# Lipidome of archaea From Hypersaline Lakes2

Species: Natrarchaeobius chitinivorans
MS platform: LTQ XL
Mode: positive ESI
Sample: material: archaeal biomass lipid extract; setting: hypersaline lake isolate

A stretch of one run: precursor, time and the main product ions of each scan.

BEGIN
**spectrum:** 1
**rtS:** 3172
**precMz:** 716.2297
mass/charge	INTENSITY
207.8157	0.14
221.2649	0.34
228.8169	0.21
238.2495	0.07
251.9187	0.09
267.2164	0.11
273.7739	0.07
316.8202	0.07
326.1160	0.10
332.8805	0.16
348.8164	0.09
353.2997	0.07
383.2110	0.13
397.4126	0.09
398.2791	0.07
465.2974	0.12
515.7076	0.11
564.6733	0.09
574.8605	0.08
591.0895	1.00
592.0112	0.11
605.8066	0.13
628.0154	0.09
640.8711	0.09
682.6762	0.07
691.2695	0.07
694.2403	0.13
696.5038	0.07
END

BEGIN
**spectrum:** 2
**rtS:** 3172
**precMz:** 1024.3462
mass/charge	INTENSITY
451.2971	0.06
685.6411	0.16
748.3817	0.10
829.9936	0.06
930.9847	0.10
931.7381	0.07
935.3154	0.07
936.3196	0.07
937.5589	0.10
938.6072	0.20
959.3616	0.10
960.2129	0.06
962.9637	0.06
975.8621	0.06
979.1929	0.26
981.6008	0.07
983.5633	0.06
984.9224	0.48
986.4186	1.00
987.3835	0.14
988.6655	0.46
989.4333	0.06
992.8138	0.45
993.9121	0.38
1006.5561	0.10
1007.8415	0.07
1016.2239	0.07
1022.0750	0.09
END

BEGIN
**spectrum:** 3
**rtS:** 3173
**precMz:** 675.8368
mass/charge	INTENSITY
177.0883	0.07
221.1308	0.08
229.7567	0.09
265.3124	0.05
273.8899	0.07
285.3307	0.06
291.2681	0.05
295.7610	0.06
305.9203	0.06
309.3448	0.05
326.3742	0.04
327.9014	0.19
329.2831	0.09
349.8968	0.13
371.6801	0.12
372.3444	0.05
394.0258	0.06
560.1700	0.08
568.8959	0.25
569.6429	0.24
623.1821	0.11
645.2485	0.15
652.4952	0.05
657.1167	0.08
658.3496	0.13
665.1091	0.05
666.9420	1.00
667.6766	0.46
END

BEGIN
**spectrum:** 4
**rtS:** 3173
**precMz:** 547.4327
mass/charge	INTENSITY
131.1284	0.05
134.1763	0.05
175.1224	0.14
177.0680	1.00
178.2008	0.09
219.2096	0.10
221.2025	0.52
222.1843	0.06
223.2451	0.09
265.2200	0.44
267.3016	0.06
283.2141	0.15
309.2947	0.55
310.3691	0.06
327.2201	0.12
353.2508	0.46
371.2927	0.16
397.2446	0.32
415.4034	0.18
441.3741	0.20
442.4119	0.06
459.3630	0.66
460.4820	0.20
485.4225	0.08
503.3611	0.78
504.4390	0.17
529.2894	0.23
530.4222	0.07
END

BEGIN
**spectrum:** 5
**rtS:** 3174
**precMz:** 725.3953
mass/charge	INTENSITY
177.1851	0.12
251.8371	0.24
265.1356	0.12
282.2936	0.07
309.3297	0.10
317.7923	0.07
326.3896	0.07
339.2986	0.17
353.3591	0.12
354.9318	0.13
376.7024	0.09
383.2648	0.17
398.7294	0.13
420.8875	0.10
471.7925	0.07
515.9222	0.07
582.3546	0.09
590.9572	0.43
591.6272	0.38
671.9376	0.11
672.8328	0.16
694.2560	0.26
695.2642	0.11
696.7627	0.07
707.4380	0.10
708.3936	0.11
715.9979	1.00
716.7335	0.80
END

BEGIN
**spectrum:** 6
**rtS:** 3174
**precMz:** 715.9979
mass/charge	INTENSITY
161.1577	0.06
221.2800	0.17
242.9163	0.17
265.3303	0.12
295.7613	0.18
309.2061	0.12
317.7060	0.09
339.0873	0.09
355.0890	0.10
360.9859	0.07
361.7713	0.06
376.9854	0.06
384.2411	0.11
398.9959	0.09
420.6898	0.07
441.5401	0.06
485.4546	0.07
486.8880	0.07
516.2752	0.07
531.2542	0.07
550.3367	0.06
591.1503	1.00
672.0230	0.08
682.5934	0.06
694.0831	0.14
694.9364	0.11
696.6877	0.09
706.1232	0.07
END

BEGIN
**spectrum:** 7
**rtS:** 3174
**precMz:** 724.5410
mass/charge	INTENSITY
177.1543	0.23
207.8249	0.12
221.0885	0.23
265.0824	0.18
273.6967	0.22
309.3337	0.12
317.8586	0.09
353.4028	0.10
354.7523	0.15
377.0039	0.20
398.6885	0.19
420.9880	0.11
427.8398	0.08
471.9152	0.07
506.6181	0.08
515.7781	0.08
538.0958	0.09
582.3204	0.12
591.1767	1.00
592.0479	0.13
597.1140	0.07
663.7090	0.08
672.0159	0.13
672.7092	0.20
694.0549	0.19
694.9440	0.18
707.7886	0.15
716.2371	0.77
END

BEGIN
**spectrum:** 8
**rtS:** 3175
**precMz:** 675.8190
mass/charge	INTENSITY
221.2260	0.10
251.9243	0.11
265.1940	0.08
273.6940	0.10
285.3224	0.09
291.2411	0.06
295.7020	0.10
327.7422	0.12
329.3231	0.08
338.3970	0.07
349.9144	0.09
353.3724	0.05
371.6736	0.12
393.8287	0.06
459.9421	0.04
496.5444	0.05
568.8723	0.31
569.6304	0.27
591.9167	0.05
614.3883	0.04
623.2393	0.16
645.4579	0.16
656.8437	0.07
657.6807	0.08
658.7363	0.11
665.0198	0.07
667.1417	1.00
668.2209	0.10
END

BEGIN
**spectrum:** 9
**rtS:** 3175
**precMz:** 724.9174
mass/charge	INTENSITY
177.1919	0.14
221.0930	0.13
229.8387	0.15
243.2634	0.06
265.2067	0.10
273.7834	0.21
295.9055	0.09
309.3658	0.09
326.2534	0.06
339.1891	0.09
354.9332	0.15
376.9420	0.13
383.2530	0.14
397.0505	0.06
398.7640	0.14
420.6721	0.07
493.8084	0.06
582.1658	0.06
590.9368	0.46
591.6337	0.34
663.1395	0.10
672.1511	0.18
673.2094	0.06
693.9711	0.08
694.8489	0.16
696.6556	0.07
707.6603	0.07
716.3192	1.00
END

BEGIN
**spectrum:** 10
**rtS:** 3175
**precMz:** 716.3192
mass/charge	INTENSITY
177.1868	0.20
199.1493	0.23
221.2262	0.23
251.8190	0.16
265.1615	0.41
273.2298	0.27
273.8466	0.19
295.8113	0.19
326.3863	0.16
353.3169	0.17
354.8735	0.29
377.1254	0.37
382.9319	0.21
442.7659	0.20
503.0193	0.19
508.7417	0.18
516.4025	0.17
531.4324	0.22
573.4562	0.20
591.1345	1.00
647.4636	0.24
649.8347	0.21
663.0381	0.18
664.7382	0.17
671.9183	0.26
691.5815	0.28
694.3758	0.76
705.6422	0.18
END

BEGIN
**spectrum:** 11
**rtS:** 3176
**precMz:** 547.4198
mass/charge	INTENSITY
131.1517	0.06
133.1176	1.00
175.1128	0.12
177.0981	0.99
221.0961	0.47
222.2222	0.05
223.2267	0.11
239.1765	0.05
265.1655	0.47
266.2775	0.06
267.3037	0.06
283.3155	0.15
309.2875	0.46
310.3239	0.07
311.3482	0.06
327.3776	0.17
353.3004	0.48
354.3330	0.06
371.3552	0.14
397.3085	0.31
415.3266	0.15
441.2599	0.24
459.3373	0.68
460.4179	0.13
485.3784	0.09
503.4601	0.63
504.5063	0.11
529.3898	0.30
END

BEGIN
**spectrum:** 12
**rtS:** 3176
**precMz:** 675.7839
mass/charge	INTENSITY
177.1936	0.08
265.3222	0.06
273.7651	0.05
291.3491	0.04
305.7255	0.05
327.9326	0.11
329.2520	0.08
339.7120	0.04
349.8602	0.09
371.8589	0.13
393.9946	0.04
406.1730	0.06
449.9508	0.04
526.0684	0.03
560.5870	0.05
569.1313	0.30
570.1293	0.05
622.9067	0.06
624.1354	0.06
645.2088	0.12
645.9933	0.04
656.7601	0.08
657.7134	0.09
658.5202	0.07
659.2119	0.03
665.0157	0.05
667.1140	1.00
668.2554	0.06
END

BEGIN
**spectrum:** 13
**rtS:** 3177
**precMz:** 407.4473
mass/charge	INTENSITY
295.1379	0.02
345.3310	0.02
361.4426	1.00
362.3860	0.11
363.2914	0.03
369.2733	0.01
387.2241	0.01
389.3203	0.02
390.2743	0.02
391.3432	0.03
399.8033	0.03
407.4465	0.05
END

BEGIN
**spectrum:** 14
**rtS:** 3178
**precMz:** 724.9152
mass/charge	INTENSITY
177.2169	0.11
221.2372	0.18
251.8384	0.26
265.1143	0.13
282.2104	0.08
309.2786	0.12
317.8789	0.12
326.2712	0.07
339.2709	0.13
353.3680	0.08
354.6615	0.10
377.1186	0.19
383.2169	0.08
397.3616	0.07
420.8691	0.12
550.6402	0.08
582.5756	0.08
591.1955	0.73
592.1796	0.12
650.1571	0.07
672.1132	0.17
672.9116	0.09
694.2966	0.21
695.1830	0.07
696.4238	0.09
706.8575	0.06
716.2230	1.00
717.2944	0.06
END

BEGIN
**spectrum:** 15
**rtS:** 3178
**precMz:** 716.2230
mass/charge	INTENSITY
220.9584	0.19
251.7384	0.27
273.8124	0.14
282.2226	0.12
295.8393	0.11
309.2856	0.10
347.7988	0.08
355.0654	0.30
398.9065	0.21
449.9911	0.11
502.8468	0.12
550.7054	0.08
582.5001	0.22
590.8965	1.00
591.6289	0.34
595.2398	0.09
597.2194	0.26
638.6735	0.09
647.7303	0.12
650.0026	0.08
650.6143	0.08
655.7945	0.08
662.7513	0.10
672.3160	0.23
674.6652	0.12
679.6289	0.08
682.8312	0.08
691.2432	0.10
END

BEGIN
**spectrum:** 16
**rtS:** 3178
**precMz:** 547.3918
mass/charge	INTENSITY
133.0776	1.00
175.1625	0.17
177.1051	0.87
178.2226	0.06
219.2525	0.11
221.2099	0.45
222.2704	0.06
223.2228	0.11
265.2668	0.46
267.2886	0.08
283.2916	0.12
309.1892	0.53
310.2550	0.06
327.2185	0.17
353.2343	0.44
354.2742	0.08
371.3169	0.15
397.2755	0.25
398.2320	0.07
415.3529	0.22
441.3215	0.27
459.3485	0.65
460.4483	0.12
485.3918	0.09
503.3817	0.69
504.4020	0.17
529.2967	0.25
530.4151	0.05
END

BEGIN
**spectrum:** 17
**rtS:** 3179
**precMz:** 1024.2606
mass/charge	INTENSITY
601.3726	0.08
685.6204	0.25
715.3583	0.11
748.3650	0.24
829.9654	0.12
870.0662	0.08
875.1995	0.10
925.6644	0.29
929.7759	0.09
930.7430	0.15
936.2680	0.10
943.3909	0.11
979.3387	0.30
984.6485	0.76
986.1849	1.00
986.8626	0.25
988.7116	0.35
993.0894	0.44
993.7155	0.68
995.6766	0.19
1001.2791	0.09
1002.1204	0.11
1003.7698	0.17
1005.8865	0.22
1006.9286	0.09
1012.0429	0.11
1013.2578	0.17
1022.0972	0.16
END

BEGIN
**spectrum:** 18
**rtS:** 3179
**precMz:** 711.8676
mass/charge	INTENSITY
177.2142	0.08
221.2242	0.12
251.9199	0.11
265.1559	0.08
295.7857	0.10
309.3306	0.08
313.3114	0.09
319.9261	0.08
341.9368	0.15
357.3499	0.11
363.9773	0.08
386.0084	0.14
407.9731	0.13
516.0594	0.05
568.8478	0.07
591.1988	0.46
592.2523	0.10
637.2535	0.05
659.0267	0.08
659.8193	0.06
681.1573	0.09
692.7829	0.10
693.7313	0.12
694.5072	0.09
696.4797	0.06
700.8824	0.05
703.2468	1.00
704.2700	0.07
END

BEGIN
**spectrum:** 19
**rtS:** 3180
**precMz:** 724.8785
mass/charge	INTENSITY
199.2184	0.06
221.2000	0.21
229.8510	0.11
251.7899	0.15
265.2556	0.14
273.7032	0.14
282.2647	0.09
295.7994	0.11
309.2442	0.08
326.2089	0.06
339.3365	0.15
340.2851	0.05
353.2609	0.09
354.9346	0.16
376.7210	0.07
377.4464	0.07
383.3658	0.11
398.9182	0.11
493.8637	0.06
575.0360	0.06
591.1254	0.69
592.1469	0.08
672.3267	0.18
694.2735	0.20
695.2240	0.06
707.4601	0.10
716.2165	1.00
717.3401	0.06
END

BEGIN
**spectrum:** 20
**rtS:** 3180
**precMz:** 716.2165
mass/charge	INTENSITY
177.2095	0.07
199.1338	0.10
221.2481	0.18
229.7841	0.26
237.9185	0.09
251.7388	0.06
309.8237	0.12
331.3047	0.13
332.7628	0.08
339.3768	0.10
355.2306	0.09
398.6502	0.10
399.4430	0.08
449.6775	0.09
458.7570	0.09
486.9161	0.08
528.8917	0.09
538.0331	0.10
550.7285	0.17
553.1400	0.06
574.9102	0.07
590.9776	1.00
591.6735	0.13
618.7726	0.10
662.7765	0.09
672.1125	0.10
691.3739	0.09
694.1671	0.20
END

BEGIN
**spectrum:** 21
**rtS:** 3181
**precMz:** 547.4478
mass/charge	INTENSITY
133.0842	1.00
134.1606	0.05
175.0951	0.15
177.1895	0.83
219.0770	0.07
221.1972	0.48
223.2600	0.10
239.1537	0.05
265.2348	0.38
266.2975	0.05
283.2198	0.14
309.1786	0.44
310.2158	0.06
327.3993	0.12
353.2111	0.45
354.2560	0.06
355.3892	0.05
371.2846	0.14
397.3078	0.30
415.3123	0.16
441.3874	0.22
459.3645	0.56
460.3980	0.10
485.3994	0.08
503.3784	0.65
504.3329	0.14
529.3558	0.24
530.2881	0.07
END

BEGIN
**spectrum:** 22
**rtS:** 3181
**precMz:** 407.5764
mass/charge	INTENSITY
235.2008	0.02
239.0827	0.01
295.1948	0.01
361.4234	1.00
362.4062	0.13
363.3243	0.03
389.2863	0.03
390.0918	0.01
391.3747	0.06
398.6853	0.01
405.3740	0.02
END

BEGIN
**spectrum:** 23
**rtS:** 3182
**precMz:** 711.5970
mass/charge	INTENSITY
177.1689	0.12
207.8273	0.06
221.1761	0.10
265.2741	0.11
273.8480	0.10
309.3811	0.08
313.3610	0.14
319.9619	0.10
341.9959	0.22
353.3786	0.06
357.3178	0.12
363.8188	0.12
385.7331	0.08
397.2677	0.05
407.9045	0.08
538.2974	0.06
583.8568	0.06
591.1345	0.58
592.2034	0.11
650.1325	0.09
658.9941	0.11
659.7689	0.10
681.2285	0.22
693.0493	0.09
693.8010	0.12
694.7118	0.11
703.2278	1.00
704.1390	0.06
END

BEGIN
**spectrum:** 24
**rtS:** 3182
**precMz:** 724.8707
mass/charge	INTENSITY
177.2293	0.20
207.7650	0.07
221.1699	0.22
229.8053	0.13
251.7882	0.20
265.2842	0.15
273.8142	0.15
282.2485	0.09
309.2374	0.12
339.2440	0.16
340.1554	0.08
353.3138	0.08
354.9154	0.19
377.0589	0.22
383.2872	0.14
398.8560	0.16
420.8551	0.09
515.7409	0.12
591.1816	0.77
592.0800	0.15
619.0974	0.08
672.3079	0.22
693.9111	0.12
694.9053	0.20
696.4919	0.10
707.7743	0.18
716.2767	1.00
717.1366	0.08
END

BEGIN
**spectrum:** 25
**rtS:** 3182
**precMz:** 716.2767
mass/charge	INTENSITY
177.1357	0.38
221.2378	0.36
273.8985	0.64
287.8113	0.16
294.8035	0.22
295.6837	0.58
300.3417	0.38
309.3381	0.47
339.3433	0.21
353.2458	0.42
354.8565	0.71
383.4262	0.22
399.0323	0.25
408.4828	0.14
427.6675	0.14
442.8524	0.45
485.9869	0.34
515.7772	0.17
559.3650	0.14
591.1005	1.00
608.6804	0.16
627.7173	0.15
640.7382	0.33
665.8682	0.16
671.9531	0.69
694.2320	0.64
695.1295	0.14
696.7604	0.19
END

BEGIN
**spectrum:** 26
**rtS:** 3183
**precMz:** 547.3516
mass/charge	INTENSITY
131.1505	0.06
133.1431	1.00
134.0634	0.06
175.1973	0.13
177.1537	0.84
178.1117	0.05
219.2654	0.08
221.2405	0.43
239.1411	0.06
265.2326	0.41
267.2991	0.04
283.2737	0.13
309.2993	0.46
327.2541	0.11
353.2330	0.35
354.2117	0.10
371.3257	0.11
397.2569	0.27
415.4380	0.22
441.3170	0.29
442.5204	0.05
459.4546	0.63
460.4339	0.12
485.4447	0.07
503.4625	0.62
504.4708	0.11
529.2625	0.23
530.4246	0.06
END

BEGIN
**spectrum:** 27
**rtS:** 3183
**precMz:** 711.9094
mass/charge	INTENSITY
221.1650	0.20
251.7617	0.14
265.1651	0.15
282.2473	0.07
309.2739	0.12
313.3907	0.12
341.8737	0.14
353.2250	0.09
357.3251	0.15
363.9371	0.23
385.8732	0.09
407.8033	0.08
429.9649	0.09
562.0763	0.07
568.6612	0.07
582.1702	0.07
591.1429	0.54
592.0457	0.11
658.9453	0.13
659.6918	0.13
681.3122	0.19
693.2527	0.14
694.2504	0.17
695.2421	0.09
696.4783	0.07
702.4000	0.09
703.0381	1.00
703.6600	0.58
END

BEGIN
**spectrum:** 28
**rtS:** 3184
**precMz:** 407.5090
mass/charge	INTENSITY
239.1981	0.01
295.1557	0.02
341.1115	0.01
361.4262	1.00
363.4191	0.01
387.7135	0.01
388.3803	0.02
389.3383	0.03
390.1907	0.02
391.3576	0.06
396.1653	0.01
400.2499	0.02
405.4968	0.03
END

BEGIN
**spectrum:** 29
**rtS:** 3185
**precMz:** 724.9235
mass/charge	INTENSITY
177.1602	0.21
221.2380	0.21
251.7738	0.22
265.2452	0.21
273.9992	0.27
295.7427	0.21
309.2857	0.10
326.3615	0.12
339.3787	0.21
353.2266	0.12
354.9166	0.20
376.9332	0.24
383.2779	0.18
399.0727	0.18
449.8266	0.11
471.7759	0.10
516.2365	0.10
559.8091	0.13
591.1749	1.00
592.1503	0.19
662.6754	0.11
663.6248	0.10
672.3427	0.31
694.2516	0.27
696.5212	0.14
707.6228	0.12
716.0552	1.00
716.6741	0.39
END

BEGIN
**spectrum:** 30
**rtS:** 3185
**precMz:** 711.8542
mass/charge	INTENSITY
177.1311	0.12
221.2462	0.17
229.8564	0.13
265.1472	0.15
273.8062	0.18
282.2728	0.08
295.8431	0.07
309.1837	0.10
319.9632	0.10
326.2039	0.09
342.0372	0.21
353.2752	0.08
357.3194	0.18
363.7173	0.14
385.9903	0.16
408.3224	0.07
429.8884	0.08
480.5480	0.07
590.9362	0.44
591.7269	0.31
649.9724	0.07
659.1577	0.18
681.6541	0.21
693.3784	0.14
694.4239	0.11
695.1359	0.08
703.0208	1.00
703.8654	0.65
END

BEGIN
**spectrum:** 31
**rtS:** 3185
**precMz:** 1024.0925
mass/charge	INTENSITY
601.4822	0.27
686.7249	0.23
748.5593	0.25
915.9715	0.29
929.5001	0.24
931.4799	0.73
933.7410	0.24
935.3785	0.33
937.5395	0.36
950.3913	0.17
955.9501	0.15
964.2759	0.27
966.8376	0.23
975.9001	0.26
978.3289	0.36
978.9387	0.15
979.6165	0.30
984.8952	0.75
985.7674	0.75
986.7238	1.00
987.7344	0.19
988.7289	0.16
989.4654	0.32
990.6500	0.27
991.9731	0.77
992.9426	0.22
1004.3975	0.36
1022.4571	0.62
END

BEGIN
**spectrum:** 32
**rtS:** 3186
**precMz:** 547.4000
mass/charge	INTENSITY
133.1530	1.00
134.1769	0.08
175.1475	0.14
177.1298	0.97
178.2114	0.08
219.2346	0.12
221.2429	0.50
223.1859	0.12
265.1807	0.46
283.2408	0.12
309.2200	0.50
310.2802	0.08
311.2965	0.07
327.2944	0.15
353.2773	0.41
354.3437	0.07
355.3010	0.05
371.3293	0.14
397.4093	0.33
415.4236	0.20
441.3045	0.33
459.4221	0.69
460.4330	0.11
485.4077	0.08
503.4219	0.82
504.4653	0.14
529.3350	0.27
530.4276	0.07
END

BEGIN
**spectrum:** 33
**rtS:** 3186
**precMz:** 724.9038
mass/charge	INTENSITY
221.1165	0.18
265.1280	0.16
273.8492	0.19
282.2906	0.08
317.8993	0.10
326.3867	0.08
339.3824	0.11
340.3588	0.08
353.2449	0.10
354.7711	0.09
376.9407	0.13
383.2164	0.09
398.6754	0.14
420.7941	0.09
538.1028	0.08
591.1547	0.78
592.0574	0.13
650.1957	0.10
671.9764	0.14
672.7714	0.16
694.2665	0.20
695.1931	0.10
696.5815	0.10
707.2308	0.12
708.1632	0.11
715.5992	0.11
716.2903	1.00
717.1443	0.09
END

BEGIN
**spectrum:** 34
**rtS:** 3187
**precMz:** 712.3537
mass/charge	INTENSITY
177.1486	0.08
221.1676	0.09
229.7825	0.06
251.8280	0.08
265.1698	0.06
273.7487	0.08
309.2371	0.05
313.3229	0.07
317.9349	0.04
319.9762	0.04
341.9812	0.10
353.3152	0.05
357.2883	0.08
364.0205	0.13
385.9745	0.09
515.9597	0.04
568.6755	0.05
591.1946	0.32
592.1867	0.06
650.1785	0.05
659.3223	0.11
681.0510	0.07
681.7250	0.04
693.0389	0.05
693.8246	0.06
694.6780	0.06
703.2485	1.00
704.2253	0.13
END

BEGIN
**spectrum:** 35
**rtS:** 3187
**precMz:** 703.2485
mass/charge	INTENSITY
177.0938	0.28
207.7691	0.37
221.2585	0.27
229.7573	0.39
265.1696	0.60
273.8022	0.61
295.7695	0.48
309.2260	0.49
318.0297	0.35
319.8832	0.53
341.7625	0.81
353.2739	0.25
363.9079	0.38
385.8772	0.63
471.6803	0.27
515.9855	0.23
516.8156	0.24
524.4085	0.26
568.7044	0.42
590.8541	1.00
591.4894	0.78
637.2508	0.44
650.1312	0.26
652.5480	0.25
659.0085	0.40
659.7812	0.39
679.4498	0.26
681.3809	0.78
END

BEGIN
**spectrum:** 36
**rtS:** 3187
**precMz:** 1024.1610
mass/charge	INTENSITY
265.3124	0.15
473.4515	0.11
686.5725	0.10
911.0677	0.14
929.3444	0.11
931.5418	0.43
935.6054	0.11
936.2752	0.11
937.5981	0.33
959.2400	0.25
969.4971	0.12
979.8692	0.14
980.8376	0.10
984.3644	0.10
985.0596	0.19
986.4951	1.00
988.0139	0.11
988.9179	0.24
991.6307	0.31
993.0082	0.26
993.6457	0.56
995.0596	0.28
996.0093	0.34
1003.7986	0.19
1004.7839	0.14
1006.7123	0.17
1014.8986	0.10
1022.0633	0.80
END

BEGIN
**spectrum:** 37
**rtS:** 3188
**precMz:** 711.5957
mass/charge	INTENSITY
177.1236	0.14
221.2630	0.18
229.8606	0.16
265.3206	0.10
273.7787	0.20
282.2766	0.07
295.8668	0.07
309.2744	0.08
317.7939	0.09
319.9456	0.11
342.0258	0.20
357.3792	0.13
363.7336	0.15
386.0045	0.14
407.7975	0.08
516.1794	0.06
538.0891	0.06
568.7343	0.06
582.2101	0.07
591.0199	0.40
591.6597	0.34
650.0433	0.06
659.2089	0.19
681.2877	0.14
693.2400	0.10
694.3232	0.13
695.1826	0.08
703.1984	1.00
END

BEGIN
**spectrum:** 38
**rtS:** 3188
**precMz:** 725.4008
mass/charge	INTENSITY
177.1590	0.13
221.1896	0.12
229.7561	0.09
251.8214	0.09
265.1474	0.06
273.8387	0.08
282.2214	0.07
309.2910	0.05
339.2209	0.06
353.4001	0.05
354.6828	0.08
383.2501	0.07
397.3210	0.05
427.9467	0.05
449.9029	0.05
515.8073	0.06
591.1938	0.54
591.9667	0.06
650.0991	0.07
663.0984	0.05
671.9155	0.05
672.6883	0.08
694.1559	0.12
695.0604	0.06
707.4013	0.06
708.1822	0.05
716.2608	1.00
717.2094	0.21
END

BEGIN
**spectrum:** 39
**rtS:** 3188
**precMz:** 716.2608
mass/charge	INTENSITY
177.1432	0.13
207.7699	0.12
229.9453	0.09
251.7769	0.20
265.2756	0.15
267.3285	0.09
273.8513	0.20
326.2028	0.08
327.3076	0.12
338.8627	0.10
353.3408	0.11
355.0406	0.14
376.1614	0.13
376.9300	0.29
383.3409	0.18
397.2971	0.16
398.8475	0.29
449.8247	0.07
502.7362	0.08
537.7385	0.14
547.2439	0.08
591.0913	1.00
619.0305	0.10
647.1727	0.12
663.6121	0.09
672.1388	0.28
685.5430	0.13
694.3326	0.20
END

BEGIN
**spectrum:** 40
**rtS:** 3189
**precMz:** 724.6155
mass/charge	INTENSITY
177.1825	0.33
207.7923	0.15
221.2760	0.56
229.7585	0.35
265.2944	0.31
273.7973	0.34
326.2478	0.16
339.3352	0.43
353.3497	0.18
354.7003	0.17
377.0480	0.45
383.2761	0.25
398.9379	0.42
443.1284	0.14
449.8061	0.13
471.5519	0.16
531.3862	0.13
575.1463	0.14
582.6996	0.19
590.9330	0.99
591.6844	0.80
672.3418	0.37
694.3249	0.58
696.5902	0.14
707.0090	0.14
707.8194	0.24
716.1175	1.00
716.7980	0.57
END

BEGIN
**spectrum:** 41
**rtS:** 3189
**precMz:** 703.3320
mass/charge	INTENSITY
221.2743	0.39
229.7964	0.31
265.2032	0.25
273.7007	0.17
282.3424	0.21
319.7524	0.17
342.0157	1.00
353.2961	0.12
357.3882	0.63
363.7240	0.42
385.8614	0.32
397.4098	0.11
407.9151	0.11
436.4907	0.11
480.5821	0.10
518.0707	0.10
520.5386	0.16
524.6443	0.11
562.1080	0.18
568.8442	0.15
571.3633	0.16
577.1753	0.18
590.9355	0.74
591.6403	0.24
608.5823	0.10
637.0164	0.14
659.7283	0.24
681.1927	0.50
END

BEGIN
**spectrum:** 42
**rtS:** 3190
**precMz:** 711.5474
mass/charge	INTENSITY
177.1869	0.17
221.2337	0.23
251.7208	0.15
265.2212	0.14
273.8743	0.22
282.3270	0.08
295.6880	0.10
309.2627	0.10
313.2237	0.13
317.7381	0.12
319.9432	0.16
341.9534	0.25
353.2516	0.09
357.2518	0.16
363.7090	0.17
385.9301	0.26
568.6892	0.09
582.6651	0.09
591.1691	0.68
592.1915	0.11
649.9632	0.13
659.4557	0.20
681.2258	0.25
692.9597	0.10
693.7763	0.13
694.8087	0.13
703.1966	1.00
704.1718	0.11
END

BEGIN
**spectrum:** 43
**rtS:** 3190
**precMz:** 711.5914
mass/charge	INTENSITY
177.1341	0.13
221.1621	0.22
251.7992	0.20
265.1935	0.16
273.7426	0.15
295.8009	0.13
309.2924	0.11
313.3589	0.15
319.9528	0.11
339.7445	0.09
342.0092	0.24
357.2997	0.17
363.7687	0.15
364.4371	0.10
386.0043	0.20
407.9851	0.16
516.0042	0.08
524.6646	0.08
590.8808	0.43
591.6476	0.45
650.5434	0.08
659.1694	0.22
681.2866	0.22
682.0600	0.09
693.7950	0.15
694.6842	0.13
703.0045	1.00
703.7465	0.31
END

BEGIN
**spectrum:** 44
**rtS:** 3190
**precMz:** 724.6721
mass/charge	INTENSITY
221.1951	0.26
251.8094	0.23
265.1853	0.20
309.2143	0.16
317.7387	0.13
326.3251	0.12
339.4148	0.16
353.3604	0.12
354.6953	0.11
376.8348	0.15
383.4313	0.17
398.7103	0.13
399.3601	0.09
420.7491	0.11
493.8998	0.12
538.0037	0.09
591.1500	1.00
592.1451	0.13
619.0358	0.11
650.0775	0.08
672.1833	0.19
672.9969	0.08
691.4338	0.09
694.4009	0.37
706.8555	0.09
707.5096	0.15
715.4313	0.10
716.2742	0.94
END

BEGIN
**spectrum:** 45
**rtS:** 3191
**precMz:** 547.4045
mass/charge	INTENSITY
131.1694	0.08
134.1176	0.05
161.1442	0.05
175.0907	0.19
177.1272	1.00
219.2602	0.06
221.1786	0.43
223.2507	0.06
265.1817	0.49
283.3028	0.20
309.2903	0.67
310.2549	0.08
311.2817	0.11
327.3425	0.11
353.3283	0.60
354.4089	0.05
355.3988	0.05
371.1932	0.12
397.2411	0.37
398.2699	0.06
415.4305	0.26
441.3294	0.30
459.4106	0.86
460.3930	0.15
485.4074	0.12
503.4298	0.79
504.4945	0.19
529.4227	0.47
END

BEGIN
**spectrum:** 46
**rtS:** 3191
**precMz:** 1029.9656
mass/charge	INTENSITY
601.6773	0.08
721.5602	0.06
899.6746	0.06
906.3969	0.13
933.3746	0.07
935.8376	0.10
937.3853	0.17
940.6852	0.07
943.1887	0.16
956.5408	0.15
960.8172	0.07
963.0389	0.10
984.1714	0.15
986.0694	0.10
988.9338	0.13
991.9478	0.29
992.7930	0.07
994.8824	0.08
998.8052	0.26
1004.2921	0.22
1006.1824	0.31
1007.0119	0.57
1008.1111	0.13
1011.0773	0.12
1021.5477	0.29
1022.4400	0.30
1025.9877	0.09
1027.7770	1.00
END

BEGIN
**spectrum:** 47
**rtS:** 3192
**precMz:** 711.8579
mass/charge	INTENSITY
177.2106	0.17
229.8112	0.18
251.8593	0.17
265.1743	0.14
282.2840	0.10
295.8195	0.13
309.2410	0.11
313.3390	0.16
317.8535	0.11
342.0219	0.25
353.2481	0.08
357.3131	0.15
363.7661	0.21
385.7006	0.13
407.9822	0.09
429.7484	0.09
582.2974	0.07
584.1097	0.07
591.1852	0.91
658.9933	0.13
659.8267	0.12
681.1276	0.26
682.3639	0.09
693.2746	0.15
694.4220	0.13
695.2507	0.08
703.0370	1.00
703.6840	0.60
END

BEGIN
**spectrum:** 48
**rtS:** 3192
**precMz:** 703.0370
mass/charge	INTENSITY
229.9582	0.20
265.0954	0.14
269.2481	0.16
309.1693	0.13
319.8911	0.47
341.9570	0.39
353.2957	0.19
357.4289	0.51
363.9883	0.16
370.3216	0.15
397.3303	0.09
505.2635	0.15
534.3299	0.09
537.8380	0.23
539.8976	0.12
581.7717	0.10
582.4856	0.16
584.0344	0.20
590.9278	1.00
591.5867	0.26
612.8220	0.11
615.3558	0.10
658.1030	0.26
658.9307	0.33
665.6765	0.13
671.9389	0.14
681.2427	0.43
700.6656	0.10
END

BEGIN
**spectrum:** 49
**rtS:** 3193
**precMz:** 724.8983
mass/charge	INTENSITY
207.9097	0.08
221.0891	0.14
251.7956	0.22
265.2704	0.15
273.7121	0.14
295.8789	0.16
309.2571	0.13
317.9863	0.07
339.4001	0.16
340.3176	0.06
353.2396	0.08
354.6705	0.11
376.9777	0.15
383.3742	0.15
397.2943	0.07
398.8606	0.18
420.7129	0.09
550.4694	0.06
582.5172	0.07
591.1860	0.73
592.2405	0.08
663.5762	0.07
671.9369	0.11
672.6743	0.11
694.2164	0.24
695.3173	0.07
707.3253	0.18
716.2908	1.00
END

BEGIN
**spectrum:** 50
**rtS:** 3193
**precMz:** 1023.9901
mass/charge	INTENSITY
685.6732	0.25
686.6681	0.25
828.8389	0.24
835.2239	0.24
894.8950	0.23
932.8723	0.27
955.7344	0.29
958.7048	0.41
960.2535	0.26
963.9521	0.28
976.9291	0.27
979.1277	0.74
984.4600	0.64
985.2183	0.53
986.0872	1.00
986.8462	0.62
987.4918	0.41
989.1039	0.65
991.9355	0.50
992.7923	0.30
993.4571	0.97
994.1501	0.40
1003.4101	0.21
1006.3524	0.29
1007.1680	0.25
1010.8331	0.33
1021.6624	0.91
1022.4460	0.98
END

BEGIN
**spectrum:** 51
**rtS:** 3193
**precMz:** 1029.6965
mass/charge	INTENSITY
581.5701	0.07
775.6860	0.11
815.6944	0.11
897.4327	0.22
916.0330	0.11
921.8882	0.26
927.8898	0.08
933.6144	0.16
936.7282	0.07
947.2116	0.12
964.9180	0.09
965.6349	0.09
966.5536	0.13
983.4841	0.09
988.2153	0.33
989.3140	0.12
991.8994	0.43
995.0764	0.12
998.0226	0.72
998.6584	0.30
1000.9035	0.09
1006.5051	0.58
1010.6294	0.31
1011.6429	0.13
1016.9429	0.14
1021.2993	0.20
1022.3714	0.19
1027.5298	1.00
END
